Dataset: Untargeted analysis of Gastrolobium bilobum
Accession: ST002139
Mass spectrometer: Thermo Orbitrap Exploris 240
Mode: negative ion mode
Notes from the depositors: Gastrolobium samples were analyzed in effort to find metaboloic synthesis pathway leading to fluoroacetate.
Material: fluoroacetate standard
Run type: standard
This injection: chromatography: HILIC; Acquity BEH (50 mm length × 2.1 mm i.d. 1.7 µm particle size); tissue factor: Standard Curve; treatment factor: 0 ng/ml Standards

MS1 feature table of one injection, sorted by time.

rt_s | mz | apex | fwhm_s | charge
16 | 255.932 | 1.1e5 | 1 | -
16 | 362.875 | 9.7e4 | 2 | 1
16 | 136.863 | 9.6e4 | 2 | -
16 | 287.084 | 8.8e4 | 1 | -
16 | 140.986 | 4.3e4 | 2 | -
16 | 63.993 | 3.7e4 | 2 | -
16 | 135.043 | 3.4e4 | 2 | -
16 | 253.827 | 3.0e4 | 1 | -
16 | 337.198 | 2.6e5 | 1 | -
16 | 196.853 | 2.1e5 | 2 | -
16 | 194.856 | 2.0e5 | 2 | -
16 | 221.875 | 1.3e5 | 1 | -
16 | 249.922 | 1.1e5 | 1 | -
16 | 265.912 | 9.7e4 | 1 | -
16 | 223.872 | 8.9e4 | 1 | -
16 | 390.870 | 8.1e4 | 2 | -
16 | 247.892 | 8.0e4 | 1 | -
16 | 162.839 | 6.6e4 | 1 | -
16 | 212.885 | 6.6e4 | 1 | -
16 | 159.887 | 6.0e4 | 2 | -
16 | 191.855 | 6.0e4 | 1 | -
16 | 82.028 | 2.9e4 | 2 | -
16 | 185.866 | 2.5e4 | 1 | -
16 | 199.981 | 2.3e5 | 1 | -
16 | 263.136 | 1.8e5 | 1 | -
16 | 280.126 | 1.2e5 | 1 | -
16 | 304.086 | 9.4e4 | 1 | -
16 | 198.851 | 7.8e4 | 2 | -
16 | 160.842 | 7.4e4 | 1 | -
16 | 224.909 | 6.9e4 | 1 | -
16 | 226.909 | 6.7e4 | 1 | -
16 | 240.902 | 6.2e4 | 1 | -
16 | 244.897 | 4.3e4 | 1 | -
16 | 207.051 | 2.8e4 | 8 | -
16 | 206.042 | 1.7e5 | 1 | -
16 | 183.037 | 1.5e5 | 1 | -
16 | 143.046 | 1.4e5 | 1 | -
16 | 68.996 | 7.2e4 | 8 | -
16 | 455.138 | 6.9e4 | 2 | -
16 | 146.939 | 7.0e4 | 3 | -
16 | 218.877 | 6.2e4 | 1 | -
16 | 277.067 | 6.1e4 | 1 | -
16 | 209.919 | 4.1e4 | 2 | -
16 | 220.873 | 2.5e4 | 1 | -
16 | 134.047 | 2.5e4 | 7 | -
16 | 235.954 | 1.2e5 | 1 | -
16 | 171.012 | 9.2e4 | 1 | -
16 | 207.919 | 7.3e4 | 1 | -
16 | 216.881 | 7.0e4 | 1 | -
16 | 88.004 | 6.7e4 | 2 | -
16 | 316.921 | 5.2e4 | 1 | -
16 | 148.970 | 3.2e4 | 3 | -
16 | 174.926 | 3.1e4 | 5 | -
16 | 279.064 | 2.9e4 | 1 | -
16 | 173.829 | 6.4e4 | 2 | -
16 | 247.960 | 4.2e4 | 5 | -
16 | 234.034 | 3.1e4 | 1 | -
16 | 346.114 | 3.0e4 | 1 | -
17 | 98.939 | 1.9e5 | 1 | -
17 | 197.963 | 1.5e5 | 6 | -
17 | 323.183 | 5.5e4 | 1 | -
17 | 159.919 | 2.9e4 | 2 | -
17 | 319.095 | 2.7e4 | 2 | -
17 | 171.832 | 2.7e5 | 2 | -
17 | 201.906 | 2.1e5 | 18 | -
17 | 134.865 | 2.1e5 | 2 | -
17 | 155.874 | 6.5e4 | 1 | -
17 | 208.935 | 3.9e4 | 2 | -
17 | 157.872 | 3.5e4 | 1 | -
17 | 150.890 | 4.0e4 | 4 | -
17 | 200.950 | 3.7e4 | 2 | -
17 | 161.885 | 3.5e4 | 2 | -
17 | 160.936 | 3.1e4 | 1 | -
17 | 108.936 | 3.0e4 | 2 | -
17 | 236.953 | 2.6e4 | 5 | -
17 | 166.062 | 5.0e4 | 1 | -
17 | 273.891 | 4.7e4 | 5 | -
17 | 132.900 | 7.4e4 | 12 | -
17 | 199.851 | 5.1e4 | 2 | -
17 | 294.831 | 4.1e4 | 3 | -
17 | 301.090 | 3.7e4 | 1 | -
17 | 286.884 | 3.4e4 | 3 | -
17 | 256.846 | 2.9e4 | 1 | -
17 | 83.931 | 2.5e4 | 4 | -
17 | 134.035 | 2.5e4 | 2 | -
17 | 216.854 | 1.3e5 | 3 | -
17 | 102.938 | 4.6e4 | 5 | -
17 | 96.020 | 4.1e4 | 4 | -
17 | 201.859 | 4.0e4 | 3 | -
17 | 174.887 | 3.7e4 | 4 | -
17 | 216.945 | 2.8e4 | 1 | -
17 | 177.092 | 2.6e4 | 4 | -
18 | 262.908 | 4.5e4 | 3 | -
18 | 338.879 | 4.0e4 | 2 | -
18 | 217.854 | 3.9e4 | 2 | -
18 | 202.906 | 2.7e4 | 5 | -
18 | 257.857 | 6.4e4 | 4 | -
18 | 329.124 | 5.7e4 | 2 | -
18 | 114.934 | 5.2e4 | 3 | -
18 | 227.060 | 4.3e4 | 4 | -
18 | 119.924 | 3.5e4 | 2 | -
18 | 245.875 | 3.5e4 | 2 | -
18 | 184.916 | 2.8e4 | 5 | -
18 | 245.849 | 2.4e4 | 1 | -
18 | 200.859 | 1.5e5 | 3 | -
18 | 117.929 | 9.7e4 | 5 | -
18 | 244.849 | 7.4e4 | 3 | -
18 | 230.901 | 5.6e4 | 6 | -
18 | 328.850 | 5.3e4 | 3 | -
18 | 284.841 | 5.1e4 | 2 | -
18 | 165.023 | 4.0e4 | 5 | -
18 | 219.872 | 3.8e4 | 5 | -
18 | 217.880 | 3.3e4 | 3 | -
18 | 118.927 | 2.6e4 | 4 | -
18 | 104.954 | 2.5e4 | 2 | -
18 | 98.939 | 2.8e5 | 38 | -
18 | 102.932 | 1.8e5 | 5 | -
18 | 216.981 | 5.5e4 | 1 | -
18 | 330.847 | 5.4e4 | 2 | -
18 | 248.961 | 5.3e4 | 4 | -
18 | 209.093 | 4.0e4 | 1 | -
18 | 158.976 | 3.7e4 | 3 | -
18 | 335.912 | 3.4e4 | 1 | -
18 | 384.192 | 3.3e4 | 3 | -
18 | 399.844 | 3.2e4 | 4 | -
18 | 185.911 | 1.6e5 | 6 | -
18 | 157.901 | 1.3e5 | 4 | -
18 | 234.820 | 5.7e4 | 2 | -
18 | 180.973 | 5.5e4 | 5 | -
18 | 97.066 | 4.1e4 | 2 | -
18 | 360.002 | 3.7e4 | 4 | -
18 | 334.892 | 2.6e4 | 2 | -
18 | 191.858 | 2.6e4 | 2 | -
18 | 212.911 | 2.2e5 | 4 | -
18 | 348.907 | 1.2e5 | 3 | -
18 | 272.883 | 3.2e4 | 4 | -
18 | 223.908 | 3.2e4 | 4 | -
18 | 183.992 | 3.2e4 | 3 | -
18 | 157.863 | 3.0e4 | 4 | -
18 | 255.087 | 2.6e4 | 3 | -
18 | 236.830 | 2.6e4 | 1 | -
18 | 310.842 | 3.4e4 | 2 | -
18 | 138.890 | 2.8e4 | 1 | -
18 | 198.865 | 2.7e4 | 2 | -
19 | 159.066 | 1.3e5 | 2 | -
19 | 258.992 | 1.1e5 | 1 | -
19 | 355.158 | 9.4e4 | 5 | -
19 | 173.082 | 6.4e4 | 2 | -
19 | 326.188 | 5.5e4 | 1 | -
19 | 328.810 | 4.3e4 | 3 | -
19 | 202.882 | 4.9e4 | 2 | -
19 | 213.911 | 3.8e4 | 4 | -
19 | 146.922 | 1.8e5 | 7 | -
19 | 242.960 | 7.6e4 | 1 | -
19 | 339.200 | 7.2e4 | 3 | -
19 | 128.929 | 5.9e4 | 5 | -
19 | 143.035 | 4.3e4 | 1 | -
19 | 396.146 | 3.6e4 | 3 | -
19 | 216.945 | 2.9e4 | 2 | -
19 | 104.954 | 2.9e4 | 1 | -
19 | 356.160 | 2.7e4 | 1 | -
19 | 119.947 | 1.5e5 | 5 | -
19 | 236.961 | 1.0e5 | 2 | -
19 | 100.929 | 4.6e4 | 3 | -
19 | 57.976 | 4.2e4 | 6 | -
19 | 223.900 | 3.4e4 | 6 | -
19 | 280.898 | 3.2e4 | 4 | -
19 | 335.891 | 2.6e4 | 3 | -
19 | 311.169 | 2.8e5 | 4 | 1
19 | 102.957 | 7.5e4 | 5 | -
19 | 227.907 | 3.2e4 | 6 | -
19 | 185.082 | 2.5e4 | 4 | -
19 | 297.153 | 1.5e5 | 3 | 1
19 | 71.014 | 8.8e4 | 3 | -
20 | 325.184 | 2.2e5 | 4 | -
20 | 146.928 | 8.4e4 | 6 | -
20 | 121.944 | 5.2e4 | 5 | -
20 | 188.950 | 3.5e4 | 5 | -
20 | 383.190 | 8.9e4 | 4 | -
20 | 187.061 | 3.1e4 | 3 | -
20 | 209.919 | 2.7e4 | 2 | -
20 | 289.890 | 3.2e4 | 5 | -
20 | 237.077 | 2.9e4 | 1 | -
20 | 410.162 | 2.6e4 | 2 | -
20 | 367.906 | 2.5e4 | 3 | -
20 | 204.925 | 5.8e4 | 6 | -
20 | 145.051 | 3.8e4 | 2 | -
20 | 327.161 | 3.6e4 | 2 | -
20 | 201.077 | 3.2e4 | 3 | -
20 | 194.924 | 2.5e4 | 1 | -
20 | 144.916 | 3.1e4 | 1 | -
20 | 382.131 | 3.0e4 | 1 | -
20 | 171.066 | 4.1e4 | 1 | -
20 | 249.942 | 2.5e4 | 2 | -
21 | 282.916 | 5.4e4 | 1 | -
21 | 199.981 | 1.8e5 | 2 | -
21 | 291.200 | 5.2e4 | 2 | -
21 | 129.019 | 4.4e4 | 3 | -
21 | 236.831 | 3.5e4 | 2 | -
21 | 183.992 | 2.5e4 | 3 | -
